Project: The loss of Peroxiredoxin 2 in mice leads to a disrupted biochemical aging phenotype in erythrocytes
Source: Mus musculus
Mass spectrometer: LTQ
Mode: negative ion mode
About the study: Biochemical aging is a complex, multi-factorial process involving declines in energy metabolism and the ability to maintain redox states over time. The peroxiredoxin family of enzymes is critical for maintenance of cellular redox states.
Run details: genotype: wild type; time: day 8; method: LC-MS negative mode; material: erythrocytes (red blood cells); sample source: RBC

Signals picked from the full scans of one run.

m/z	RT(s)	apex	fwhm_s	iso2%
273.2	316	7.6e3	2	-
342.4	316	7.1e3	7	-
344.4	316	6.0e3	3	-
434.2	316	4.8e3	3	-
534.3	316	4.6e3	3	-
485.4	316	3.9e3	2	-
718.5	316	3.4e3	4	-
571.4	316	3.3e3	2	-
674.5	316	2.6e3	3	-
720.5	316	1.5e3	3	-
689.0	316	1.3e3	3	-
419.1	316	1.3e4	3	-
369.3	316	9.2e3	4	-
237.3	316	8.2e3	3	-
208.2	316	7.7e3	4	-
479.1	316	6.7e3	6	-
533.3	316	5.8e3	2	-
480.2	316	5.7e3	3	-
134.2	317	1.4e4	21	-
375.2	317	1.4e4	4	-
343.3	317	9.4e3	10	-
770.7	317	7.8e3	3	-
776.2	317	7.2e3	2	-
174.2	317	6.8e3	12	-
685.0	317	6.5e3	3	-
847.1	317	4.0e3	2	-
585.0	317	4.0e3	6	-
377.3	317	1.4e4	4	-
362.3	317	1.4e4	2	-
507.8	317	1.3e4	4	-
449.8	317	1.2e4	2	-
246.1	317	1.1e4	2	-
486.4	317	1.1e4	4	-
845.1	317	1.0e4	4	-
868.3	317	1.0e4	3	-
730.3	317	1.0e4	2	-
438.2	317	9.7e3	5	-
132.2	317	9.6e3	10	-
792.8	317	8.8e3	2	-
435.3	317	8.5e3	4	-
774.2	317	8.0e3	3	-
858.2	317	7.6e3	2	-
192.2	317	6.7e3	4	-
220.3	317	6.1e3	5	-
668.0	317	5.9e3	2	-
688.2	317	5.3e3	2	-
570.8	317	4.3e3	4	-
156.2	317	3.8e3	7	-
366.1	317	1.4e4	2	-
441.4	317	1.4e4	4	-
245.2	317	1.3e4	2	-
859.7	317	1.2e4	3	-
407.8	317	1.2e4	2	-
222.2	317	1.1e4	3	-
483.3	317	1.1e4	3	-
465.6	317	1.1e4	6	-
389.5	317	9.1e3	5	-
778.5	317	8.9e3	2	-
595.3	317	8.7e3	3	-
820.3	317	8.2e3	5	-
567.2	317	6.0e3	4	-
719.7	317	5.0e3	5	-
638.6	317	4.7e3	2	-
883.0	317	4.6e3	3	-
896.7	317	4.6e3	2	-
459.3	318	1.4e4	5	-
438.6	318	1.3e4	4	-
272.4	318	1.2e4	2	-
376.3	318	1.1e4	3	-
609.2	318	1.0e4	4	-
808.0	318	9.7e3	5	-
432.3	318	9.6e3	4	-
391.3	318	8.8e3	4	-
502.3	318	7.9e3	4	-
549.5	318	6.6e3	3	-
871.2	318	6.5e3	2	-
203.2	318	6.0e3	3	-
552.1	318	5.9e3	3	-
675.8	318	5.8e3	3	-
580.3	318	4.7e3	5	-
561.3	318	4.7e3	4	-
329.3	318	1.5e4	8	-
796.1	318	1.2e4	3	-
548.1	318	1.0e4	3	-
618.0	318	6.0e3	2	-
252.2	318	5.7e3	3	-
664.2	318	4.8e3	6	-
434.3	318	4.3e3	4	-
439.3	319	1.4e4	4	-
263.3	319	1.2e4	3	-
392.3	319	8.9e3	2	-
196.2	319	8.1e3	4	-
501.3	319	7.9e3	4	-
351.3	319	6.8e3	7	-
588.9	319	6.4e3	3	-
491.3	319	6.4e3	2	-
511.0	319	6.1e3	7	-
237.1	319	6.0e3	3	-
354.4	319	5.9e3	2	-
854.4	319	5.3e3	8	-
